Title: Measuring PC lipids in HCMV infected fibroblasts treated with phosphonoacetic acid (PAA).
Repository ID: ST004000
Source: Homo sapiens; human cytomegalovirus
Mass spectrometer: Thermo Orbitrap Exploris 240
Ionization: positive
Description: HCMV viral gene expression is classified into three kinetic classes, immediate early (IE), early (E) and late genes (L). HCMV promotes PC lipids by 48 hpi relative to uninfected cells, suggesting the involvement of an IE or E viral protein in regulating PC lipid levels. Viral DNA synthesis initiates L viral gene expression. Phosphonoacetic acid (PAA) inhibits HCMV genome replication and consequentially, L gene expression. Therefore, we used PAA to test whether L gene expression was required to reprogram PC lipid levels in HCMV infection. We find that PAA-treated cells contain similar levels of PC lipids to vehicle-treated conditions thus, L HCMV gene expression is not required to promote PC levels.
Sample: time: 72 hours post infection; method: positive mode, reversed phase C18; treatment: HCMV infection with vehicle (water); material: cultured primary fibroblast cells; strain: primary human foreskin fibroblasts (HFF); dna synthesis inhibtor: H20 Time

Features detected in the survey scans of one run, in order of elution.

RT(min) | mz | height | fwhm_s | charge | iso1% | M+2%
11.99 | 919.715 | 1.7e5 | 7 | 1 | 78 | -
11.99 | 1033.899 | 1.3e5 | 8 | - | - | -
11.99 | 225.209 | 1.1e5 | 10 | - | - | -
11.99 | 226.199 | 1.0e5 | 12 | - | - | -
12.00 | 879.820 | 4.2e5 | 7 | - | - | -
12.00 | 895.715 | 4.0e5 | 11 | 1 | 55 | -
12.00 | 367.336 | 2.0e5 | 7 | - | - | -
12.00 | 886.786 | 1.7e5 | 17 | 1 | 81 | -
12.00 | 277.180 | 9.2e4 | 12 | - | - | -
12.00 | 355.070 | 6.3e4 | 9 | - | - | -
12.02 | 624.236 | 1.0e5 | 15 | - | - | -
12.03 | 929.757 | 2.7e5 | 8 | 1 | 84 | -
12.03 | 704.634 | 1.4e5 | 6 | - | - | -
12.03 | 248.025 | 1.2e5 | 12 | - | - | -
12.03 | 790.559 | 1.1e5 | 12 | - | - | -
12.03 | 570.457 | 9.0e4 | 11 | - | - | -
12.05 | 1008.895 | 5.9e5 | 8 | 1 | 92 | -
12.05 | 966.848 | 5.6e5 | 7 | 1 | 84 | -
12.05 | 980.864 | 4.6e5 | 6 | 1 | 51 | -
12.05 | 994.878 | 3.8e5 | 9 | 1 | 74 | -
12.05 | 945.731 | 1.5e5 | 10 | - | - | -
12.05 | 1648.449 | 1.5e5 | 4 | - | - | -
12.05 | 702.863 | 1.0e5 | 10 | - | - | -
12.07 | 800.728 | 8.0e5 | 6 | 1 | 52 | 26
12.07 | 654.618 | 5.4e5 | 6 | 1 | 52 | -
12.07 | 772.696 | 5.3e5 | 5 | 1 | 72 | 27
12.07 | 659.573 | 5.2e5 | 6 | 1 | 69 | -
12.07 | 721.589 | 4.7e5 | 5 | 1 | 67 | -
12.07 | 696.665 | 4.6e5 | 6 | 1 | 42 | -
12.07 | 738.712 | 3.7e5 | 5 | - | - | -
12.07 | 739.715 | 3.4e5 | 6 | - | - | -
12.07 | 560.431 | 1.5e5 | 6 | - | - | -
12.07 | 975.819 | 1.3e5 | 7 | - | - | -
12.07 | 274.274 | 9.9e4 | 6 | - | - | -
12.07 | 422.326 | 8.2e4 | 13 | - | - | -
12.08 | 871.648 | 1.4e5 | 14 | - | - | -
12.08 | 711.680 | 1.4e5 | 9 | - | - | -
12.08 | 883.715 | 1.3e5 | 5 | - | - | -
12.08 | 675.547 | 1.1e5 | 5 | - | - | -
12.08 | 596.609 | 1.1e5 | 9 | - | - | -
12.08 | 562.401 | 1.0e5 | 12 | - | - | -
12.08 | 582.862 | 6.8e4 | 8 | - | - | -
12.10 | 946.876 | 8.7e5 | 13 | 1 | 64 | 21
12.10 | 784.697 | 4.8e5 | 5 | 1 | 52 | -
12.10 | 956.863 | 4.3e5 | 12 | 1 | 74 | -
12.10 | 826.743 | 2.9e5 | 5 | 1 | 77 | -
12.10 | 747.605 | 2.4e5 | 4 | - | - | -
12.10 | 867.741 | 2.4e5 | 8 | 1 | 55 | -
12.10 | 992.863 | 1.7e5 | 7 | 1 | 79 | -
12.10 | 812.727 | 1.4e5 | 5 | 1 | 80 | -
12.10 | 518.384 | 1.1e5 | 65 | - | - | -
12.10 | 447.347 | 1.0e5 | 13 | - | - | -
12.11 | 942.848 | 7.9e5 | 10 | 1 | 63 | -
12.11 | 799.715 | 1.6e5 | 5 | - | - | -
12.11 | 726.501 | 1.1e5 | 6 | - | - | -
12.11 | 443.220 | 8.2e4 | 8 | - | - | -
12.13 | 984.895 | 7.7e5 | 21 | 1 | 76 | -
12.13 | 845.700 | 2.4e5 | 5 | 1 | 54 | -
12.13 | 1034.910 | 1.4e5 | 10 | 1 | 88 | -
12.13 | 611.185 | 9.6e4 | 10 | - | - | -
12.13 | 394.347 | 7.0e4 | 9 | - | - | -
12.15 | 829.725 | 7.7e5 | 5 | 1 | 48 | -
12.15 | 921.731 | 1.3e5 | 9 | 1 | 66 | -
12.15 | 1221.005 | 1.2e5 | 4 | - | - | -
12.15 | 201.204 | 9.7e4 | 13 | - | - | -
12.15 | 550.410 | 7.2e4 | 10 | - | - | -
12.16 | 912.801 | 2.3e5 | 12 | - | - | -
12.16 | 476.906 | 8.7e4 | 9 | - | - | -
12.16 | 778.554 | 8.6e4 | 10 | - | - | -
12.16 | 312.326 | 8.4e4 | 6 | - | - | -
12.16 | 453.366 | 7.3e4 | 7 | - | - | -
12.18 | 893.756 | 1.7e5 | 6 | - | - | -
12.18 | 1087.867 | 1.5e5 | 8 | - | - | -
12.19 | 697.589 | 9.2e5 | 6 | 1 | 52 | -
12.19 | 748.697 | 9.1e5 | 10 | 1 | 66 | -
12.19 | 762.712 | 7.9e5 | 6 | 1 | 52 | 28
12.19 | 713.563 | 2.2e5 | 4 | - | - | -
12.19 | 675.608 | 1.9e5 | 5 | - | - | -
12.21 | 680.634 | 7.2e5 | 7 | 1 | 61 | -
12.21 | 1323.177 | 6.9e5 | 4 | - | - | -
12.21 | 1318.223 | 5.7e5 | 4 | - | - | -
12.21 | 1246.018 | 4.0e5 | 4 | 1 | 66 | -
12.21 | 948.857 | 3.0e5 | 3 | - | - | -
12.21 | 685.588 | 2.0e5 | 4 | - | - | -
12.23 | 663.547 | 5.3e5 | 4 | 1 | 53 | -
12.23 | 1322.174 | 4.5e5 | 5 | - | - | -
12.23 | 436.342 | 2.0e5 | 9 | - | - | -
12.23 | 549.241 | 1.4e5 | 59 | - | - | -
12.24 | 698.681 | 7.5e5 | 5 | 1 | 66 | -
12.24 | 1037.850 | 5.6e5 | 4 | 1 | 51 | -
12.24 | 727.716 | 5.6e5 | 5 | - | - | -
12.24 | 774.712 | 5.1e5 | 6 | - | - | -
12.24 | 1289.136 | 4.3e5 | 3 | - | - | -
12.24 | 1480.325 | 3.9e5 | 4 | 1 | 115 | -
12.24 | 667.690 | 3.1e5 | 21 | - | - | -
12.24 | 472.436 | 2.6e5 | 12 | - | - | -
12.24 | 1348.189 | 2.5e5 | 5 | - | - | -
12.24 | 532.436 | 2.2e5 | 21 | - | - | -
12.26 | 802.743 | 7.4e5 | 5 | 1 | 51 | -
12.26 | 1276.191 | 5.7e5 | 5 | - | - | -
12.26 | 280.162 | 4.8e5 | 16 | - | - | -
12.26 | 788.728 | 4.5e5 | 4 | - | - | -
12.26 | 775.715 | 4.2e5 | 4 | - | - | -
12.26 | 639.659 | 3.6e5 | 13 | - | - | -
12.26 | 739.578 | 2.2e5 | 5 | - | - | -
12.26 | 506.420 | 2.1e5 | 9 | - | - | -
12.26 | 578.441 | 1.7e5 | 9 | - | - | -
12.27 | 970.878 | 5.7e5 | 21 | - | - | -
12.27 | 367.376 | 2.1e5 | 12 | - | - | -
12.29 | 905.757 | 5.2e5 | 8 | - | - | -
12.29 | 681.483 | 3.4e5 | 14 | - | - | -
12.29 | 481.398 | 2.0e5 | 13 | - | - | -
12.31 | 1970.837 | 8.0e5 | 3 | - | - | -
12.31 | 971.883 | 5.9e5 | 7 | - | - | -
12.31 | 371.315 | 5.3e5 | 154 | - | - | -
12.31 | 950.817 | 5.0e5 | 18 | 1 | 96 | -
12.31 | 1532.356 | 4.8e5 | 5 | 1 | 124 | 89
12.31 | 809.564 | 4.6e5 | 6 | - | - | -
12.31 | 313.289 | 3.5e5 | 7 | - | - | -
12.31 | 256.046 | 3.2e5 | 17 | - | - | -
12.32 | 651.608 | 7.7e5 | 7 | - | - | -
12.32 | 257.226 | 7.2e5 | 6 | - | - | -
12.32 | 259.242 | 6.2e5 | 7 | - | - | -
12.32 | 229.195 | 5.6e5 | 6 | - | - | -
12.32 | 287.273 | 5.2e5 | 7 | - | - | -
12.32 | 261.149 | 5.0e5 | 5 | - | - | -
12.32 | 273.258 | 4.9e5 | 5 | - | - | -
12.32 | 247.242 | 4.2e5 | 5 | - | - | -
12.32 | 371.367 | 3.8e5 | 10 | - | - | -
12.32 | 214.217 | 3.6e5 | 34 | - | - | -
12.32 | 203.179 | 2.9e5 | 8 | - | - | -
12.32 | 665.460 | 2.9e5 | 14 | - | - | -
12.32 | 362.926 | 1.9e5 | 13 | - | - | -
12.34 | 914.817 | 4.3e5 | 10 | - | - | -
12.34 | 338.284 | 3.0e5 | 8 | - | - | -
12.34 | 625.643 | 2.1e5 | 21 | - | - | -
12.35 | 706.650 | 8.7e5 | 5 | 1 | 46 | -
12.35 | 838.785 | 8.4e5 | 7 | 1 | 39 | -
12.35 | 1063.865 | 8.2e5 | 9 | 1 | 92 | 36
12.35 | 931.772 | 5.0e5 | 13 | - | - | -
12.37 | 968.864 | 7.2e5 | 7 | 1 | 77 | -
12.37 | 996.895 | 6.1e5 | 12 | 1 | 69 | -
12.37 | 1307.233 | 5.9e5 | 3 | - | - | -
12.39 | 923.746 | 6.6e5 | 7 | 1 | 57 | -
12.39 | 1345.250 | 3.6e5 | 5 | 1 | 114 | -
12.39 | 750.624 | 2.3e5 | 4 | - | - | -
12.39 | 893.833 | 1.3e5 | 10 | - | - | -
12.40 | 1010.910 | 8.1e5 | 12 | 1 | 75 | -
12.40 | 828.759 | 4.1e5 | 5 | 1 | 68 | -
12.40 | 800.728 | 2.9e5 | 5 | 1 | 64 | -
12.40 | 915.819 | 2.6e5 | 12 | - | - | -
12.40 | 749.621 | 2.3e5 | 5 | - | - | -
12.40 | 824.770 | 1.6e5 | 8 | - | - | -
12.42 | 949.898 | 5.7e5 | 7 | 1 | 38 | -
12.42 | 786.712 | 5.4e5 | 5 | 1 | 60 | -
12.42 | 982.880 | 3.8e5 | 16 | 1 | 89 | -
12.42 | 716.583 | 3.2e5 | 5 | - | - | -
12.42 | 947.746 | 1.5e5 | 6 | - | - | -
12.42 | 702.863 | 1.4e5 | 12 | - | - | -
12.42 | 1334.252 | 1.2e5 | 6 | - | - | -
12.42 | 201.204 | 1.1e5 | 10 | - | - | -
12.43 | 952.832 | 8.6e5 | 10 | 1 | 79 | -
12.43 | 715.579 | 4.3e5 | 9 | - | - | -
12.43 | 1036.926 | 3.5e5 | 10 | - | - | -
12.43 | 994.879 | 2.8e5 | 7 | 1 | 68 | -
12.43 | 1089.882 | 2.7e5 | 5 | 1 | 104 | -
12.43 | 869.757 | 2.4e5 | 7 | 1 | 79 | -
12.43 | 226.199 | 1.1e5 | 13 | - | - | -
12.43 | 718.837 | 8.5e4 | 8 | - | - | -
12.45 | 1371.266 | 2.8e5 | 5 | 1 | 118 | -
12.45 | 1022.910 | 2.5e5 | 10 | 1 | 70 | -
12.45 | 383.367 | 2.2e5 | 5 | - | - | -
12.45 | 722.663 | 1.7e5 | 7 | - | - | -
12.45 | 1008.895 | 1.5e5 | 8 | - | - | -
12.45 | 957.788 | 1.3e5 | 12 | - | - | -
12.45 | 453.366 | 1.3e5 | 8 | - | - | -
12.45 | 239.225 | 1.0e5 | 19 | - | - | -
12.45 | 699.255 | 9.8e4 | 9 | - | - | -
12.45 | 570.457 | 8.6e4 | 13 | - | - | -
12.45 | 422.326 | 8.3e4 | 13 | - | - | -
12.47 | 760.584 | 6.1e5 | 5 | - | - | -
12.47 | 732.553 | 1.7e5 | 7 | - | - | -
12.47 | 876.837 | 1.2e5 | 7 | - | - | -
12.47 | 1038.934 | 8.9e4 | 6 | - | - | -
12.47 | 562.447 | 7.9e4 | 7 | - | - | -
12.48 | 882.792 | 2.2e5 | 6 | - | - | -
12.48 | 610.624 | 9.7e4 | 26 | - | - | -
12.50 | 834.791 | 2.3e5 | 9 | 1 | 51 | -
12.50 | 895.773 | 1.8e5 | 7 | 1 | 90 | -
12.50 | 549.241 | 1.5e5 | 39 | - | - | -
12.50 | 908.807 | 1.2e5 | 8 | - | - | -
12.50 | 904.867 | 9.7e4 | 4 | - | - | -
12.51 | 975.912 | 3.9e5 | 13 | 1 | 45 | -
12.51 | 854.775 | 2.1e5 | 5 | - | - | -
12.51 | 978.849 | 2.1e5 | 9 | - | - | -
12.51 | 940.832 | 2.1e5 | 10 | 1 | 87 | -
12.53 | 770.681 | 7.6e5 | 6 | 1 | 63 | -
12.53 | 812.728 | 3.4e5 | 4 | 1 | 40 | -
12.53 | 675.605 | 2.0e5 | 4 | - | - | -
12.53 | 1062.942 | 1.1e5 | 7 | - | - | -
